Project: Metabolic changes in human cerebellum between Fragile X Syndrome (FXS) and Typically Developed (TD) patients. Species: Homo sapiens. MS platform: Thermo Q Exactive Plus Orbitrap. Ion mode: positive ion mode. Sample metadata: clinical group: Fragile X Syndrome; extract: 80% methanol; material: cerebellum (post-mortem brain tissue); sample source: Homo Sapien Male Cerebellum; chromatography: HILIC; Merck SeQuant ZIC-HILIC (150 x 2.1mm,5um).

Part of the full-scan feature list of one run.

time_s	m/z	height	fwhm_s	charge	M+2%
578	156.991	2.2e6	13	-	-
578	158.986	8.9e5	180	-	-
578	130.159	7.2e5	16	-	-
578	247.129	2.1e5	10	-	-
579	104.107	1.0e7	7	-	-
582	115.964	5.1e5	142	-	-
584	335.074	1.7e5	12	-	-
584	233.150	1.2e5	10	-	-
585	100.112	7.0e5	58	-	-
585	104.102	1.0e5	17	-	-
587	74.097	7.9e6	19	-	-
587	88.076	5.3e6	13	-	-
587	156.991	2.3e6	9	-	-
587	113.108	2.3e6	16	-	-
587	234.077	7.5e5	13	1	5
587	114.092	2.6e5	112	-	-
587	278.017	2.4e5	12	-	-
587	203.053	2.2e5	12	-	-
587	276.983	1.5e5	12	-	-
588	104.107	5.8e7	15	1	-
588	105.111	3.3e6	12	1	-
588	130.159	7.7e5	13	-	-
588	233.113	3.8e5	10	-	-
593	104.113	1.1e5	13	-	-
594	74.097	7.2e6	12	1	-
594	88.076	5.0e6	10	-	-
594	171.149	3.7e6	35	-	-
594	156.991	2.2e6	7	-	-
594	111.092	3.9e5	29	-	-
594	123.055	2.7e5	101	-	-
597	130.159	6.6e5	15	-	-
603	156.991	2.2e6	6	-	-
606	74.097	7.0e6	12	-	-
606	132.077	1.7e5	7	-	-
609	113.108	2.1e6	85	-	-
609	142.948	1.6e5	69	-	-
610	88.076	5.1e6	16	-	-
610	156.991	2.2e6	12	-	-
610	111.092	3.8e5	29	-	-
613	171.149	3.6e6	19	-	-
613	149.023	3.6e5	203	-	-
613	236.957	1.6e5	66	-	-
613	364.065	1.0e5	12	-	-
614	74.097	7.2e6	22	-	-
625	483.015	1.6e5	12	-	-
626	171.149	3.4e6	6	-	-
626	327.080	3.5e5	10	1	-
628	305.098	1.3e6	10	1	2
628	350.156	7.3e5	10	1	-
628	148.060	4.2e5	10	1	-
628	277.103	1.0e5	10	-	-
629	203.150	2.7e5	13	-	-
631	130.159	6.9e5	29	-	-
634	171.149	3.4e6	10	-	-
636	74.097	7.1e6	29	1	-
638	156.991	2.1e6	6	-	-
639	111.092	3.5e5	13	-	-
650	74.098	1.6e5	6	-	-
651	156.991	2.1e6	40	-	-
657	88.076	5.3e6	22	-	-
660	152.143	1.7e5	67	-	-
661	171.149	3.6e6	37	-	-
661	100.112	6.4e5	51	-	-
667	115.964	4.5e5	20	-	-
680	100.112	6.1e5	7	-	-
682	74.097	7.2e6	44	-	-
682	130.159	7.2e5	160	-	-
689	100.112	6.4e5	26	-	-
691	171.149	3.4e6	20	-	-
691	988.643	2.7e5	22	-	-
692	74.097	7.2e6	10	-	-
692	156.991	2.0e6	12	-	-
692	133.097	1.2e5	19	-	-
692	116.071	1.2e5	25	-	-
693	933.830	1.1e5	16	-	-
695	988.878	1.8e5	16	-	-
695	988.408	1.2e5	17	-	-
696	933.719	1.3e5	20	-	-
698	988.525	2.6e5	15	-	-
699	111.092	3.8e5	89	-	-
699	988.762	2.7e5	10	-	-
699	988.584	2.5e5	10	-	-
699	988.820	2.4e5	13	-	-
699	988.938	1.4e5	15	-	-
701	988.702	2.2e5	17	-	-
701	988.466	2.0e5	19	-	-
701	933.776	1.8e5	7	-	-
702	74.097	7.2e6	17	-	-
704	123.055	2.8e5	82	-	-
704	161.128	1.8e5	17	-	-
705	88.076	5.2e6	15	-	-
705	156.991	2.1e6	23	-	-
712	171.149	3.6e6	23	-	-
712	75.100	3.8e5	106	-	-
720	88.076	5.2e6	16	-	-
720	100.112	6.2e5	15	-	-
721	123.055	3.3e5	23	-	-
724	74.097	7.1e6	6	-	-
728	171.149	3.6e6	10	-	-
731	74.097	7.1e6	15	-	-
